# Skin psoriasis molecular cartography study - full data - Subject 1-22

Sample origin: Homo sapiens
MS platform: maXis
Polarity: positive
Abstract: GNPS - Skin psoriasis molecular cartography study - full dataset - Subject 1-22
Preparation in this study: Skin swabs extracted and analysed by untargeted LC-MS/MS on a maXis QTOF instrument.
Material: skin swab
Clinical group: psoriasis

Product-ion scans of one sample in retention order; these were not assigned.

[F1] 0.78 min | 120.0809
# Ion m/z	Abundance %
103.0479	21
120.0790	100

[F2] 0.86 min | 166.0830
# Ion m/z	Abundance %
84.9625	4
103.0533	3
120.0812	57
121.0816	11
125.0797	2
143.9980	5
149.0579	7
150.0585	2
162.0001	1
166.0860	100

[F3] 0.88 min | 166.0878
# Ion m/z	Abundance %
84.9583	4
103.0586	2
120.0811	94
121.0834	8
131.0532	5
138.0896	2
139.1122	3
143.9975	4
148.0756	4
149.0613	3
166.0863	100

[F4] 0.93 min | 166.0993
# Ion m/z	Abundance %
102.9705	3
120.0810	100
121.0844	7
124.1058	2
125.9832	3
143.9931	2
148.0782	2
149.0631	8
162.0143	2

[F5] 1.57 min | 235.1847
# Ion m/z	Abundance %
86.0899	18
187.9883	100
192.9469	70
218.1104	56

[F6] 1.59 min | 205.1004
# Ion m/z	Abundance %
144.9898	7
146.0632	8
159.0894	3
160.0939	8
181.9535	3
188.0712	100
189.0077	5
189.0823	5
205.0993	28

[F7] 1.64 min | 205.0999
# Ion m/z	Abundance %
125.0012	8
144.0862	7
146.0611	22
170.0656	4
187.0744	10
188.0695	100
189.0703	30
205.0980	43

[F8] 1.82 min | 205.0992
# Ion m/z	Abundance %
118.0625	3
132.0803	3
146.0591	5
160.0969	2
170.0580	2
188.0710	100
189.0733	14
205.0987	20

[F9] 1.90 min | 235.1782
# Ion m/z	Abundance %
86.0965	8
139.0397	9
174.0879	5
198.0076	7
198.9170	11
229.9900	8
231.9413	6
235.1799	100

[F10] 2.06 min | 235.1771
# Ion m/z	Abundance %
86.0960	15
87.1004	6
121.0995	4
194.9557	5
235.1793	100

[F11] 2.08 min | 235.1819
# Ion m/z	Abundance %
139.0738	8
217.1168	24
235.1847	100

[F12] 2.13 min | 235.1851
# Ion m/z	Abundance %
86.0950	100
199.0901	21

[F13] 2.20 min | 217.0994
# Ion m/z	Abundance %
135.0796	8
144.0801	79
199.1314	12
217.0966	100

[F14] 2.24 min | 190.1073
# Ion m/z	Abundance %
118.0892	12
144.1034	91
145.1029	25
162.0134	11
166.9753	6
172.0986	23
173.1067	9
190.1098	100

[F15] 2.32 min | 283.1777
# Ion m/z	Abundance %
89.0604	9
133.0850	21
139.0362	14
187.0117	9
215.0354	15
223.0927	8
237.1834	12
243.2319	5
247.1258	16
283.1743	100

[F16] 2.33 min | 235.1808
# Ion m/z	Abundance %
86.0956	12
235.1811	100

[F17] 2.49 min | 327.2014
# Ion m/z	Abundance %
133.0858	24
135.1042	16
177.1170	13
194.9814	9
201.0396	16
239.1505	27
241.9249	7
249.1798	18
260.9669	13
267.2603	9
285.2864	10
309.1188	27
327.2042	100

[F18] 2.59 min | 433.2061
# Ion m/z	Abundance %
133.0905	4
204.0784	1
210.1122	4
219.1369	4
221.1390	4
265.1635	2
343.1067	4
345.0652	4
381.1039	2
400.1314	3
415.2560	60
416.2693	5
428.7657	1
433.2054	100

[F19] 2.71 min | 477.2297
# Ion m/z	Abundance %
133.0862	8
175.1059	1
177.1146	2
209.1191	2
259.0796	1
283.1687	2
326.9537	1
328.9434	2
330.1675	1
365.1995	1
371.2357	2
391.0604	1
415.2411	1
415.2693	1
459.2834	24
460.2810	5
461.2919	2
477.2305	100

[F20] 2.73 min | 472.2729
# Ion m/z	Abundance %
99.0423	19
177.1107	14
197.1252	19
219.1244	20
236.1239	18
240.0728	15
248.1272	4
250.7478	7
287.1496	19
300.1384	17
331.2218	8
455.2513	100
456.2425	16

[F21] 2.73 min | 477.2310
# Ion m/z	Abundance %
89.0560	8
107.0445	5
133.0520	6
133.0843	8
135.0919	5
175.0938	6
177.1144	5
265.1750	7
309.1939	9
319.9884	6
327.1913	5
341.9975	5
397.1151	5
450.9216	6
459.2843	32
460.2792	14
461.2891	5
477.2314	100

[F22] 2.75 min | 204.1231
# Ion m/z	Abundance %
146.0034	3
151.1112	6
158.0020	6
158.1202	100
186.1092	18
204.1250	53

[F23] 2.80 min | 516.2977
# Ion m/z	Abundance %
107.0727	10
111.0436	6
148.9876	6
151.0975	5
155.0741	10
181.0524	5
261.1326	11
262.1475	7
340.0149	8
438.2324	5
439.1168	6
471.0249	6
499.2726	100
500.1012	5
500.2826	14
501.1628	8
503.3190	7
516.3024	62

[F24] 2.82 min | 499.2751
# Ion m/z	Abundance %
89.0579	79
111.0428	55
125.0586	100
133.0873	59
177.1101	42
231.0563	26
243.1217	30
256.9959	35
267.1668	33
285.1101	32
349.2064	29
393.2221	46
437.2320	43
458.9938	78
461.1327	65
497.2463	14

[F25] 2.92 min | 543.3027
# Ion m/z	Abundance %
117.0913	12
133.0879	11
137.0572	13
151.0972	10
177.1107	24
181.0478	15
182.0493	8
199.0942	12
261.0826	12
305.1777	10
325.0186	9
368.9844	9
501.1248	12
523.9386	13
525.9449	12
541.1836	9
541.2687	18
543.3058	100

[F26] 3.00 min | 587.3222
# Ion m/z	Abundance %
89.0582	6
111.0444	10
117.0893	5
133.0868	20
177.1115	8
211.1157	7
219.1245	7
221.1035	8
243.1234	6
268.1300	6
305.1636	12
319.3485	6
349.2080	5
393.2084	14
487.1894	6
525.2914	7
585.2879	13
587.3306	100

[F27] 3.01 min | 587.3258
# Ion m/z	Abundance %
99.0443	11
111.0486	16
129.0598	9
131.0679	10
173.0902	7
239.1396	7
306.9813	9
348.9361	12
377.0649	8
437.2337	9
438.2538	11
455.2506	7
482.2736	10
508.1518	10
544.3100	13
585.2779	10
585.4662	7
587.3269	100

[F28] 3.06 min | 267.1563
# Ion m/z	Abundance %
157.0681	6
165.0804	4
197.0773	2
203.0572	4
205.0872	3
215.0341	3
231.1036	3
244.0094	3
245.0941	4
249.1111	31
249.1443	3
249.7815	1
250.1190	6
251.1605	2
261.9989	3
265.1167	5
267.1588	100

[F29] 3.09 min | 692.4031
# Ion m/z	Abundance %
89.0617	17
99.0427	25
125.0554	12
133.0854	28
173.0795	22
177.1131	33
196.1317	11
239.1471	11
275.0414	13
345.0262	9
519.9191	10
525.1549	11
561.1652	10
575.2117	9
622.0349	12
675.3868	16
676.4191	15
692.4098	100

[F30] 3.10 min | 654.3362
# Ion m/z	Abundance %
178.1152	4
237.0420	4
265.1802	4
351.2092	4
365.0707	5
397.0627	4
411.1942	5
421.9825	5
424.2216	4
456.0955	5
551.8093	5
553.0767	4
559.1376	5
622.0219	5
635.3951	5
651.3740	6
652.4034	20
654.3375	100

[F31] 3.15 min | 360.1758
# Ion m/z	Abundance %
89.0628	79
113.0620	51
133.0854	100
157.0762	28
177.1115	72
241.1035	42
243.0635	30
261.1287	55
263.1340	28
266.0978	51
288.1393	29
303.1606	32
306.1749	40
325.0521	30
327.1450	51
331.0975	42
347.1600	56
360.1800	82

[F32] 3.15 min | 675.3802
# Ion m/z	Abundance %
87.0416	11
111.0407	8
125.0589	10
133.0834	9
177.1161	15
200.1030	9
211.0909	9
221.1405	7
243.1165	8
268.1572	7
283.1740	7
305.1581	16
325.1219	8
367.1912	9
533.1514	8
588.3339	7
673.3493	7
675.3796	100

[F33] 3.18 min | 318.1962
# Ion m/z	Abundance %
89.0588	61
133.0857	100
134.0940	12
151.0978	9
155.1002	9
164.1098	13
169.0919	10
175.0916	14
177.1121	28
178.1152	14
195.1198	10
201.0917	9
221.1423	13
239.1514	12
259.0046	7
265.1765	14
273.2182	6
283.1772	7

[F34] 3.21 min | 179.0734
# Ion m/z	Abundance %
150.0188	22
161.0960	18
179.0694	100

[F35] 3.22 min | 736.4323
# Ion m/z	Abundance %
89.0599	5
111.0409	2
112.0489	2
115.0766	2
133.0869	6
155.0754	5
173.0561	3
175.0972	4
177.1126	8
243.1283	2
244.1352	2
265.1708	2
283.1807	3
287.1505	3
328.2133	2
719.4099	27
720.4009	10
736.4340	100

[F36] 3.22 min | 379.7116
# Ion m/z	Abundance %
87.0462	19
89.0602	100
99.0397	21
111.0426	20
133.0866	78
134.0932	20
135.0905	17
175.0355	32
177.1120	26
179.0668	42
248.1405	59
287.1387	22
326.1497	18
331.1804	48
347.1716	33
349.1819	36
371.2018	30
375.2046	33

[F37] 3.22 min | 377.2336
# Ion m/z	Abundance %
89.0582	73
111.0438	46
133.0856	58
155.0656	56
177.0935	37
177.1179	90
195.1283	51
199.0919	42
219.1291	47
239.1455	38
243.1265	37
261.1325	100
277.0953	43
283.1730	70
319.1640	36
347.1785	64
349.1917	36
371.7085	39

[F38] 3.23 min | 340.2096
# Ion m/z	Abundance %
89.0599	61
113.0216	7
117.0891	13
131.0692	15
133.0871	100
134.0873	11
155.0971	16
175.0992	7
177.1102	58
195.1221	13
199.1320	9
217.1194	8
221.1374	18
265.1678	13
279.0287	11
283.1736	7
321.0498	7
327.2006	10

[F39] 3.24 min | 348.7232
# Ion m/z	Abundance %
89.0592	100
90.0623	28
117.0925	28
131.0700	20
133.0886	92
134.0906	21
177.1115	49
178.1188	24
188.1080	24
195.1178	20
221.1311	24
221.1503	20
237.0299	22
261.1352	23
271.1162	16
276.0730	28
309.1955	68
331.1885	26

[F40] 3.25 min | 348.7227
# Ion m/z	Abundance %
80.0547	13
89.0599	14
91.0699	9
107.0667	19
133.0851	100
134.0956	11
177.1141	42
178.1185	9
195.1193	18
221.1401	40
227.0497	10
237.0316	14
263.0866	20
265.1627	12
267.1884	24
273.0580	16
287.2000	13
333.1662	9

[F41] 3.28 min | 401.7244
# Ion m/z	Abundance %
89.0576	61
117.0921	18
133.0840	100
177.1110	39
204.0435	17
231.0594	19
234.0741	16
243.1303	22
261.1275	19
274.1384	17
305.1577	48
309.0787	15
340.6787	17
347.1615	18
349.1913	32
382.7442	17
393.2148	19
394.2093	18

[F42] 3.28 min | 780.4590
# Ion m/z	Abundance %
87.0423	5
99.0419	6
111.0465	6
125.0601	7
134.0727	5
155.0693	6
157.0822	5
175.0935	9
177.1122	16
221.1519	5
252.0973	4
331.1869	5
349.1809	6
489.6850	5
567.1149	5
763.4161	15
764.4335	11
780.4573	100

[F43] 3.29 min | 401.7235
# Ion m/z	Abundance %
89.0584	100
99.0409	56
111.0412	62
129.0532	40
133.0884	31
135.0851	39
177.1094	71
178.1126	31
243.1397	40
277.0944	54
287.1556	35
305.9560	40
323.1141	34
347.1702	49
379.1865	34
391.1833	59
393.2163	43
393.7172	68

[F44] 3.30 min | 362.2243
# Ion m/z	Abundance %
87.0418	5
89.0596	71
105.0643	5
131.0673	8
133.0851	100
155.1007	9
168.1039	8
177.1124	84
178.1125	7
195.1244	9
221.1395	20
223.1506	8
239.1604	5
245.1598	8
310.1916	6
325.1973	5
327.2058	17
353.2221	5

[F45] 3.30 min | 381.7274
# Ion m/z	Abundance %
87.0452	17
89.0590	47
133.0855	100
134.0885	14
166.0889	15
173.0799	13
177.1129	56
178.1148	15
188.1020	30
219.1035	12
221.1409	13
233.0674	25
261.1253	16
277.0963	30
287.1391	14
331.1766	12
373.2191	25
373.7164	20

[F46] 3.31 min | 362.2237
# Ion m/z	Abundance %
89.0599	50
107.0402	5
107.0766	7
133.0869	100
134.0856	13
144.0765	11
151.0992	6
155.0992	12
157.0854	10
177.1130	28
209.0685	13
210.0117	10
221.1403	23
261.0374	7
265.1702	8
277.1120	7
283.1882	9
328.2127	7

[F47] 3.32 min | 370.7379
# Ion m/z	Abundance %
89.0615	43
133.0859	100
157.0240	13
177.1105	24
219.1283	10
221.1381	37
223.1702	13
229.9303	17
265.1689	14
311.1893	7
321.1099	12
328.9655	11
338.1130	18
362.7250	12

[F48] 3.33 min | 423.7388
# Ion m/z	Abundance %
89.0588	34
99.0407	19
111.0434	11
133.0855	100
134.0881	13
177.1143	29
195.1259	12
217.1116	14
230.1146	16
233.0698	11
261.1366	11
264.1540	12
296.1515	30
303.1443	14
347.1629	23
349.1932	17
391.1906	25
415.2256	57

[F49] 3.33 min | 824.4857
# Ion m/z	Abundance %
91.0688	17
113.0645	13
117.0893	12
125.0580	10
133.0876	17
155.0688	30
173.0815	11
177.1083	15
221.1398	10
223.1550	12
245.1400	15
249.0845	10
381.2785	11
396.8534	11
412.8631	10
607.0967	13
807.4608	20
824.4886	100

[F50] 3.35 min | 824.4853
# Ion m/z	Abundance %
87.0431	23
133.0858	24
155.0690	43
243.1197	16
271.0576	15
333.1509	18
357.1844	17
459.1965	11
482.2561	20
553.9598	12
595.2244	11
625.7594	12
640.2319	12
668.9573	11
790.0898	13
807.4498	18
816.4404	10
824.4921	100

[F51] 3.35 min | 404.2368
# Ion m/z	Abundance %
111.0437	29
117.0988	18
129.0548	16
131.0765	16
133.0867	100
175.0971	16
177.1127	49
221.1407	31
232.1359	22
241.1335	21
275.1011	19
277.0964	23
305.1545	15
319.0273	17
328.1060	15
347.1433	17
349.1922	16
395.7307	21

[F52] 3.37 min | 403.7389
# Ion m/z	Abundance %
111.0406	24
133.0853	100
147.0974	16
154.0969	24
177.1104	46
195.1251	22
202.1171	14
233.0736	15
254.1361	12
266.1664	17
323.1417	28
327.1996	16
331.1772	16
351.2099	29
364.9403	16
366.1575	13
371.0969	13
395.2323	24

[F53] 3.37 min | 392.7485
# Ion m/z	Abundance %
89.0583	38
131.0689	25
133.0870	100
149.0188	22
166.0923	45
177.1122	76
178.1124	56
207.1194	13
221.1390	44
222.1498	21
227.1665	18
243.1219	24
254.9289	22
299.1107	17
309.9368	19
327.2017	18
349.1706	13
391.2038	38

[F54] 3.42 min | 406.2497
# Ion m/z	Abundance %
87.0420	22
89.0596	46
91.0604	15
125.0545	23
131.0705	22
133.0852	100
168.0727	18
171.1032	13
177.1152	90
190.1193	25
211.0634	20
219.1262	13
233.0934	21
234.0851	30
239.1527	13
267.0666	13
283.1894	22
404.1964	15

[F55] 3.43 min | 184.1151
# Ion m/z	Abundance %
85.0646	15
98.9712	17
109.0648	22
111.9826	15
141.9605	19
155.0659	5
161.1008	22
162.0924	13
163.0962	11
163.1164	27
184.1168	100

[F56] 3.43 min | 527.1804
# Ion m/z	Abundance %
109.0262	8
166.0969	6
181.0491	100
181.1311	3
181.1712	2
182.0546	16
185.0823	47
186.0844	12
199.0537	6
200.0654	6
234.9231	9
239.0046	5
325.1096	6
342.9501	4
343.0927	5
344.1082	5
458.9968	6
468.0270	4

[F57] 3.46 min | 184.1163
# Ion m/z	Abundance %
83.0838	8
85.0392	17
143.0944	9
144.9522	3
161.0267	16
161.0986	18
163.1130	42
167.1086	16
180.1205	13
184.1162	100

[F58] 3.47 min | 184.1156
# Ion m/z	Abundance %
115.0569	9
125.0308	9
141.0657	10
145.1057	12
157.1431	7
159.9643	10
161.1001	25
162.0960	21
163.1139	11
180.1085	15
184.1169	100

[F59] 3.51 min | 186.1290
# Ion m/z	Abundance %
77.0033	11
95.0862	7
121.0660	10
122.0742	12
127.0953	18
127.8338	3
140.9942	11
145.0783	7
146.9974	7
163.1147	100
180.0135	10
181.1264	52
186.1276	79

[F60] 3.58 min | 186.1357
# Ion m/z	Abundance %
77.0035	10
93.0348	8
102.9737	10
127.0940	10
128.0988	8
144.0869	9
163.1139	100
164.1141	5
164.2124	3
178.9930	3
181.1264	44
184.1447	6
